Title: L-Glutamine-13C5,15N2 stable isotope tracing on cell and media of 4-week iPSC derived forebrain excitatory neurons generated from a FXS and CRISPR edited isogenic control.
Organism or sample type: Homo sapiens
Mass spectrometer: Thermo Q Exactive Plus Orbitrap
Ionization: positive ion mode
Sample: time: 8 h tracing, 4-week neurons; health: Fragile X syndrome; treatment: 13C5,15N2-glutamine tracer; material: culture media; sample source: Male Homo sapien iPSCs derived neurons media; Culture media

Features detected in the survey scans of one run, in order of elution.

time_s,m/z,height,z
592,188.092,4.8e4,-
592,175.098,4.8e4,-
592,178.098,4.6e4,-
592,192.138,4.3e4,-
592,409.016,3.8e4,-
592,200.165,3.5e4,-
593,110.072,5.2e5,-
593,529.986,2.5e5,-
593,627.949,1.2e5,-
593,188.129,5.2e4,-
593,150.103,5.2e4,-
593,326.280,5.1e4,-
593,99.067,4.7e4,-
593,173.092,4.6e4,-
593,168.113,4.4e4,-
593,170.093,3.9e4,-
595,319.114,1.2e5,-
595,725.926,1.1e5,-
595,209.165,9.8e4,-
595,88.096,4.0e4,-
596,144.048,3.4e5,-
596,364.171,1.1e5,-
596,103.087,5.8e4,-
596,113.060,4.9e4,-
596,172.112,3.5e4,-
598,137.059,1.5e5,-
598,291.130,1.1e5,-
598,240.925,5.3e4,-
598,293.098,4.6e4,-
599,379.916,1.1e5,-
599,180.139,5.1e4,-
601,205.155,5.9e5,1
601,127.050,5.8e4,-
601,211.108,4.8e4,-
601,278.881,4.4e4,-
601,111.044,4.3e4,-
601,209.190,3.7e4,-
601,216.123,3.7e4,-
602,87.092,7.4e5,-
602,380.858,1.9e5,-
602,225.016,7.3e4,-
602,309.166,6.4e4,-
602,458.848,4.2e4,-
604,283.019,1.3e5,-
604,137.065,1.3e5,-
604,261.037,1.1e5,-
604,127.039,7.4e4,-
604,402.840,4.6e4,-
604,205.086,4.5e4,-
605,156.991,5.6e4,-
605,164.107,4.0e4,-
605,143.118,3.7e4,-
607,618.074,3.9e5,-
607,618.449,1.6e5,-
607,431.102,1.0e5,-
607,744.082,7.4e4,-
607,449.077,6.6e4,-
607,414.162,6.6e4,-
607,136.112,4.0e4,-
608,427.095,3.6e5,1
608,617.823,3.2e5,2
608,618.199,3.1e5,-
608,706.369,1.9e5,-
608,706.512,1.5e5,-
608,706.655,1.5e5,-
608,823.594,1.4e5,2
608,408.161,1.1e5,-
608,140.038,1.1e5,-
608,88.040,9.8e4,-
608,823.928,9.5e4,-
608,432.112,7.5e4,-
608,350.138,6.6e4,-
608,618.575,6.5e4,-
608,150.092,5.7e4,-
608,115.070,4.5e4,-
608,433.109,4.3e4,-
608,382.866,4.2e4,-
608,184.133,4.0e4,-
609,617.948,4.7e5,-
609,263.087,3.7e5,-
609,355.173,3.4e5,-
609,353.166,1.9e5,-
609,356.169,1.8e5,-
609,149.057,1.5e5,-
609,168.069,1.1e5,-
609,681.068,8.8e4,-
609,392.166,6.8e4,-
609,354.162,6.7e4,-
609,680.926,6.6e4,-
609,425.044,6.2e4,-
609,131.047,5.6e4,-
609,221.150,4.6e4,-
609,127.062,4.6e4,-
609,186.961,4.4e4,-
609,313.176,4.4e4,-
609,284.961,4.2e4,-
611,310.115,4.9e5,-
611,158.045,4.0e5,-
611,102.055,3.9e5,-
611,706.225,3.7e5,-
611,308.108,3.0e5,1
611,269.077,2.9e5,-
611,311.111,2.8e5,-
611,705.940,2.7e5,-
611,241.082,2.2e5,-
611,617.697,1.5e5,-
611,154.075,1.1e5,-
611,245.077,1.1e5,-
611,151.071,1.0e5,-
611,653.152,9.7e4,-
611,309.105,9.6e4,-
611,136.040,8.8e4,-
611,333.094,7.1e4,-
611,330.090,7.1e4,-
611,76.274,6.0e4,-
611,183.113,3.9e4,-
611,292.142,3.7e4,-
612,706.082,3.3e5,-
612,153.077,2.2e5,-
612,447.039,1.9e5,-
612,349.062,1.7e5,-
612,823.428,1.6e5,-
612,332.097,1.0e5,-
612,523.021,5.6e4,-
612,195.077,5.4e4,-
612,277.103,5.3e4,-
612,475.203,4.9e4,-
612,167.154,4.6e4,-
612,365.036,4.3e4,-
612,182.118,4.2e4,-
614,404.203,1.1e5,-
614,366.150,8.3e4,-
614,378.187,5.0e4,-
614,76.040,4.5e4,-
614,538.168,4.5e4,-
614,145.986,3.9e4,-
615,134.118,1.3e5,-
615,269.169,6.0e4,-
615,195.113,3.7e4,-
617,708.511,1.3e5,-
617,705.796,1.0e5,-
617,166.123,4.3e4,-
617,167.107,4.3e4,-
617,223.169,4.2e4,-
617,212.128,3.5e4,-
618,280.162,6.2e4,-
620,336.140,2.1e5,-
620,214.960,1.7e5,-
620,291.082,1.5e5,-
620,300.892,1.4e5,-
620,134.045,9.8e4,-
620,313.064,7.5e4,-
620,484.277,5.5e4,-
620,108.045,4.7e4,-
620,205.086,4.1e4,-
621,382.866,7.6e4,-
621,240.925,6.5e4,-
622,262.907,2.6e5,-
622,322.874,6.5e4,-
622,192.978,3.6e4,-
624,242.642,5.2e5,2
624,278.910,9.0e4,-
624,278.881,6.7e4,-
624,182.093,5.6e4,-
624,119.090,4.4e4,-
624,373.911,4.3e4,-
625,84.064,6.2e4,-
625,150.055,5.0e4,-
625,201.160,4.8e4,-
625,156.991,4.5e4,-
625,316.961,4.3e4,-
625,228.171,4.2e4,-
625,173.165,4.2e4,-
625,180.904,3.7e4,-
625,215.103,3.5e4,-
627,323.145,2.2e5,-
627,340.081,1.5e5,-
627,158.922,6.4e4,-
627,175.144,5.7e4,-
627,322.966,5.1e4,-
627,254.175,4.3e4,-
627,108.056,3.8e4,-
627,358.234,3.5e4,-
628,259.957,5.4e4,-
628,297.917,3.9e4,-
628,284.961,3.9e4,-
628,398.265,3.7e4,-
630,238.038,6.9e4,-
630,303.921,3.9e4,-
630,187.144,3.7e4,-
631,113.060,5.1e4,-
631,206.191,4.7e4,-
631,238.180,3.4e4,-
633,827.922,2.4e5,-
633,136.112,4.4e4,-
633,242.999,4.2e4,-
633,226.180,4.1e4,-
634,203.150,2.6e5,-
634,710.364,2.5e5,-
634,388.181,1.1e5,-
634,311.269,4.9e4,-
634,269.169,4.5e4,-
634,117.139,3.1e4,-
636,709.935,5.0e5,-
636,828.089,3.0e5,-
636,709.648,1.7e5,-
636,268.177,1.4e5,-
636,828.757,1.3e5,-
636,212.087,7.3e4,-
636,191.180,4.8e4,-
636,248.077,4.2e4,-
636,164.107,4.0e4,-
637,710.078,4.5e5,-
637,212.091,1.3e5,-
637,827.754,1.0e5,-
637,262.051,5.4e4,-
637,313.176,4.9e4,-
637,211.108,4.6e4,-
637,128.144,4.4e4,-
637,171.138,3.6e4,-
638,828.256,3.5e5,-
638,640.159,2.0e5,-
638,188.176,1.7e5,-
638,658.123,5.1e4,-
638,286.958,4.3e4,-
638,302.146,4.2e4,-
638,193.109,3.7e4,-
640,710.221,3.8e5,-
640,168.066,5.7e4,-
640,173.092,5.3e4,-
640,168.113,4.9e4,-
640,263.160,4.2e4,-
640,200.128,4.2e4,-
641,635.142,5.1e5,1
641,309.592,1.7e5,-
641,623.194,1.7e5,-
641,710.507,1.5e5,-
641,638.152,1.4e5,-
641,621.569,1.3e5,-
641,669.079,1.3e5,-
641,484.117,1.0e5,-
641,639.152,9.3e4,-
641,308.589,8.6e4,-
641,671.076,8.3e4,-
641,710.650,7.7e4,-
641,162.113,7.4e4,-
641,106.053,6.8e4,-
641,651.114,6.1e4,-
641,257.153,5.8e4,-
641,993.504,4.3e4,-
641,150.027,4.2e4,-
641,195.113,4.2e4,-
641,221.074,3.8e4,-
641,175.119,3.6e4,-
641,191.093,3.6e4,-
643,616.170,8.0e5,-
643,110.072,6.2e5,1
643,617.169,5.2e5,-
643,709.791,3.6e5,-
643,828.423,2.4e5,-
643,224.112,2.3e5,-
643,136.064,2.1e5,-
643,280.169,1.7e5,-
643,622.184,1.7e5,-
643,641.157,1.6e5,1
643,828.590,1.6e5,-
643,624.191,1.5e5,1
643,670.079,9.2e4,-
643,309.087,8.2e4,-
643,313.108,6.8e4,-
643,675.094,5.7e4,-
643,676.093,5.6e4,-
643,213.094,5.4e4,-
643,251.160,5.3e4,-
643,281.164,4.4e4,-
643,621.819,3.2e4,-
644,307.083,3.8e5,2
644,309.166,3.5e5,1
644,621.444,2.1e5,-
644,621.319,1.6e5,-
644,310.090,1.2e5,-
644,263.087,1.1e5,-
644,657.124,9.1e4,-
644,270.148,6.4e4,-
644,674.094,6.4e4,-
644,245.077,5.0e4,-
644,429.279,5.0e4,-
644,143.118,4.8e4,-
644,188.092,4.7e4,-
644,135.117,4.4e4,-
644,189.123,4.0e4,-
644,365.207,3.7e4,-
644,610.184,3.7e4,-
646,164.128,3.0e5,-
646,214.099,1.0e5,-
646,228.123,5.0e4,-
647,223.119,4.9e5,-
647,249.072,2.0e5,-
647,138.066,1.1e5,-
647,212.085,7.8e4,-
647,85.040,4.2e4,-
647,309.095,4.2e4,-
647,271.054,4.0e4,-
649,484.976,1.1e5,1
649,712.220,8.6e4,-
649,142.939,7.7e4,-
649,286.311,5.1e4,-
650,164.921,5.9e4,-
650,183.965,5.3e4,-
650,136.112,4.7e4,-
650,177.091,3.5e4,-
651,168.069,5.9e4,-
651,173.165,4.8e4,-
651,321.202,4.0e4,-
651,178.086,3.8e4,-
653,502.002,7.3e4,-
654,133.105,4.8e4,-
654,144.077,3.9e4,-
654,285.200,3.8e4,-
656,236.998,5.9e4,-
656,278.910,5.7e4,-
656,314.269,4.0e4,-
656,75.058,3.5e4,-
657,301.147,4.4e4,-
657,117.091,3.5e4,-
657,133.086,3.4e4,-
659,444.032,5.1e4,-
659,243.027,4.1e4,-
659,182.081,3.8e4,-
659,96.056,3.8e4,-
659,123.117,3.7e4,-
659,161.129,3.4e4,-
659,149.096,3.4e4,-
660,137.082,1.3e5,-
660,254.175,4.2e4,-
660,439.883,3.5e4,-
660,358.876,3.4e4,-
660,182.024,3.3e4,-
660,214.217,3.1e4,-
662,194.154,3.7e4,-
662,209.154,3.3e4,-
663,195.088,5.0e4,-
663,183.113,4.1e4,-
663,185.184,3.4e4,-
665,322.993,9.9e4,-
665,206.191,4.9e4,-
665,160.116,4.4e4,-
665,135.117,4.2e4,-
665,240.143,4.0e4,-
665,400.970,3.8e4,-
665,244.191,3.6e4,-
666,384.967,1.7e5,-
666,298.187,1.5e5,-
666,341.003,6.5e4,-
666,440.962,5.7e4,-
666,204.008,4.5e4,-
666,606.085,4.4e4,-
666,76.040,4.0e4,-
666,187.144,3.5e4,-
666,75.064,3.3e4,-
667,362.985,1.6e5,-
667,297.917,6.2e4,-
667,458.848,4.7e4,-
667,212.106,4.3e4,-
667,365.207,4.0e4,-
667,133.076,3.8e4,-
667,181.109,3.8e4,-
667,209.165,3.8e4,-
667,195.113,3.6e4,-
667,132.056,3.6e4,-
669,406.949,6.6e4,-
669,159.100,4.3e4,-
669,211.108,3.9e4,-
669,171.138,3.2e4,-
672,300.892,1.6e5,-
672,379.916,7.9e4,-
672,111.044,4.8e4,-
672,238.180,4.6e4,-
672,260.011,4.3e4,-
672,239.932,4.2e4,-
672,279.102,3.0e4,-
673,322.874,7.9e4,-
673,186.197,5.3e4,-
673,127.062,4.2e4,-
675,142.948,7.9e5,-
675,189.160,5.6e5,1
675,183.975,2.2e5,-
675,178.036,5.1e4,-
675,301.147,4.7e4,-
675,398.265,2.6e4,-
676,382.866,8.4e4,-
676,205.004,6.9e4,-
676,115.089,5.0e4,-
676,286.958,3.9e4,-
676,119.090,3.9e4,-
678,139.018,5.0e5,-
678,212.165,4.2e4,-
679,244.033,6.5e4,-
679,165.071,4.6e4,-
679,254.175,4.4e4,-
